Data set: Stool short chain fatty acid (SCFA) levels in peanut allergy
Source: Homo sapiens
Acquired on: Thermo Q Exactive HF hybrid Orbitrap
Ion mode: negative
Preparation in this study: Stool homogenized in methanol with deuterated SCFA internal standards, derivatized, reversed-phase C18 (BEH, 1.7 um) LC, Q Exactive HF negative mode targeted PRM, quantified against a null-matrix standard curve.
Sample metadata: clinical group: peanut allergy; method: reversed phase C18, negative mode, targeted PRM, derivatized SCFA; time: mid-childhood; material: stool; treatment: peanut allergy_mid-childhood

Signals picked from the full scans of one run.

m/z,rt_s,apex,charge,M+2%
397.1299,441,1.5e4,-,-
177.9046,442,7.3e3,-,-
241.1077,442,7.1e3,-,-
192.0657,442,6.9e3,-,-
159.8927,442,6.4e3,-,-
309.0411,443,6.7e3,-,-
174.9973,443,1.3e4,-,-
364.1316,443,1.1e4,-,-
334.1179,443,1.1e4,-,-
430.9280,443,7.6e3,-,-
292.9865,443,9.3e3,-,-
288.9143,443,7.2e3,-,-
269.1029,443,6.6e3,-,-
154.9454,444,7.1e3,-,-
385.1325,444,6.6e3,-,-
285.1163,445,8.6e3,-,-
293.1253,445,1.2e4,-,-
242.8742,445,7.8e3,-,-
187.0135,446,6.6e3,-,-
180.9116,446,6.6e3,-,-
315.1447,446,6.5e3,-,-
342.1459,446,6.3e3,-,-
245.1390,446,1.2e4,-,-
444.8908,446,7.9e3,-,-
337.8887,446,7.4e3,-,-
265.9274,446,6.7e3,-,-
340.0217,446,1.2e4,-,-
181.0158,446,1.1e4,-,-
325.8618,446,1.1e4,-,-
170.8698,446,7.1e3,-,-
293.8846,446,2.0e4,-,-
174.9962,446,1.8e4,-,-
160.9143,446,1.3e4,-,-
163.9403,446,7.9e3,-,-
433.8363,446,6.8e3,-,-
200.9397,446,6.4e3,-,-
249.9184,447,6.9e3,-,-
215.0091,447,2.5e4,-,-
245.1026,447,1.1e4,-,-
282.9494,447,6.3e3,-,-
166.0135,447,1.7e4,-,-
343.8933,447,6.7e3,-,-
204.9016,447,7.6e3,-,-
156.0655,447,6.6e3,-,-
325.0973,448,1.4e4,-,-
178.0248,448,2.8e4,-,-
365.1602,448,1.1e4,-,-
234.1576,449,7.1e3,-,-
313.1073,449,1.3e4,-,-
174.9139,449,1.7e4,-,-
389.1792,449,1.1e4,-,-
180.9290,449,1.0e4,-,-
345.9014,449,9.3e3,-,-
366.8745,449,7.9e3,-,-
237.9556,449,7.8e3,-,-
359.1133,449,7.4e3,-,-
376.1035,449,6.7e3,-,-
209.0118,449,6.6e3,-,-
352.9118,450,7.1e3,-,-
350.9234,450,7.8e3,-,-
426.8479,450,7.0e3,-,-
242.8743,451,1.1e4,-,-
166.9423,451,6.8e3,-,-
288.8583,451,6.5e3,-,-
259.1184,451,2.1e4,-,-
240.9242,451,6.5e3,-,-
316.8746,451,6.3e3,-,-
319.1660,451,9.0e3,-,-
182.8957,451,7.3e3,-,-
174.9963,452,1.7e4,-,-
286.0831,452,9.5e3,-,-
378.1669,452,8.7e3,-,-
295.8814,452,6.9e3,-,-
261.8920,452,9.7e3,-,-
169.0496,452,7.6e3,-,-
283.0643,452,7.1e3,-,-
301.9180,453,1.4e4,-,-
321.9035,453,1.3e4,-,-
411.8933,453,9.9e3,-,-
358.8607,453,1.3e4,-,-
235.9904,453,8.4e3,-,-
203.1473,453,7.2e3,-,-
386.8619,453,6.6e3,-,-
196.0243,454,1.4e4,-,-
219.8620,454,7.2e3,-,-
318.9518,454,6.9e3,-,-
365.8885,454,1.1e4,-,-
200.1284,454,8.0e3,-,-
183.1016,454,6.8e3,-,-
283.1007,454,2.0e4,-,-
250.8871,454,1.4e4,-,-
325.9008,454,1.2e4,-,-
392.8695,454,9.1e3,-,-
164.0455,454,8.1e3,-,-
285.1341,454,7.4e3,-,-
208.0356,454,1.7e4,-,-
180.9294,454,1.1e4,-,-
167.8356,454,9.3e3,-,-
174.0011,455,8.9e3,-,-
263.8891,455,7.4e3,-,-
369.8606,455,6.5e3,-,-
243.0870,455,7.3e3,-,-
313.1649,455,6.5e3,-,-
290.8731,455,1.7e4,-,-
322.1949,455,9.4e3,-,-
427.1831,456,1.1e4,-,-
378.1670,456,8.9e3,-,-
400.1642,456,6.7e3,-,-
324.9423,456,7.4e3,-,-
154.9894,456,8.5e3,-,-
250.1445,456,1.1e4,-,-
319.8888,456,6.8e3,-,-
274.9600,456,6.6e3,-,-
189.0760,456,6.5e3,-,-
193.0498,456,6.4e3,-,-
163.9403,456,6.3e3,-,-
259.9091,457,6.4e3,-,-
173.0446,457,7.1e3,-,-
279.9544,457,6.5e3,-,-
174.9969,457,1.4e4,-,-
160.9142,457,1.4e4,-,-
166.9423,457,6.7e3,-,-
426.8480,457,6.7e3,-,-
183.0265,458,7.1e3,-,-
355.1219,458,6.5e3,-,-
168.9479,458,9.1e3,-,-
198.9219,458,7.0e3,-,-
328.1303,458,8.7e3,-,-
283.1185,458,7.0e3,-,-
225.9151,459,8.9e3,-,-
171.1017,459,1.3e4,-,-
215.0092,459,2.8e4,-,-
192.0657,459,9.1e3,-,-
256.8946,459,8.1e3,-,-
235.8616,459,8.0e3,-,-
179.0340,460,7.3e3,-,-
201.0760,460,8.3e3,-,-
255.1235,460,7.2e3,-,-
289.0927,460,1.7e4,-,-
189.1123,461,8.8e3,-,-
247.8897,461,7.7e3,-,-
315.8635,461,6.4e3,-,-
313.8803,461,6.9e3,-,-
411.8544,461,6.5e3,-,-
281.1392,461,6.4e3,-,-
279.9543,461,6.4e3,-,-
160.9142,462,1.5e4,-,-
182.9876,462,1.4e4,-,-
227.1283,462,6.7e3,-,-
197.8072,462,6.3e3,-,-
207.9180,462,6.3e3,-,-
430.9280,463,6.7e3,-,-
182.8957,463,6.6e3,-,-
190.9464,464,1.0e4,-,-
287.0442,464,1.5e4,-,-
222.0514,464,9.5e3,-,-
187.9409,464,6.6e3,-,-
420.2139,464,6.5e3,-,-
241.0385,464,1.2e4,-,-
223.0278,464,8.5e3,-,-
311.0957,464,6.4e3,-,-
297.0799,465,2.2e4,-,-
266.0780,465,1.6e4,-,-
181.0159,465,1.1e4,-,-
235.9905,465,8.6e3,-,-
311.1499,465,1.4e4,-,-
228.9935,465,1.3e4,-,-
376.1623,465,8.0e3,-,-
227.0531,465,7.1e3,-,-
283.0682,466,1.1e4,-,-
256.0491,466,6.3e3,-,-
160.9344,466,7.0e3,-,-
265.9103,466,6.3e3,-,-
338.0451,466,8.0e3,-,-
387.8759,466,7.2e3,-,-
411.1094,467,6.9e3,-,-
160.9143,467,1.2e4,-,-
344.1251,467,9.3e3,-,-
313.8803,467,6.3e3,-,-
324.9422,467,6.3e3,-,-
241.1077,468,8.4e3,-,-
160.9142,469,1.2e4,-,-
267.9209,469,1.2e4,-,-
234.1576,469,7.1e3,-,-
303.1851,469,6.6e3,-,-
240.9104,469,6.3e3,-,-
226.9001,469,6.3e3,-,-
365.1773,469,9.7e3,-,-
356.9405,469,7.2e3,-,-
177.9046,469,7.1e3,-,-
329.1062,470,2.4e4,-,-
347.0664,470,1.0e4,-,-
338.1586,470,6.4e3,-,-
288.0754,470,1.5e4,-,-
242.8746,470,1.1e4,-,-
301.1754,470,6.5e3,-,-
320.0860,470,1.8e4,-,-
348.9893,470,1.0e4,-,-
235.9896,470,7.9e3,-,-
411.8544,471,6.5e3,-,-
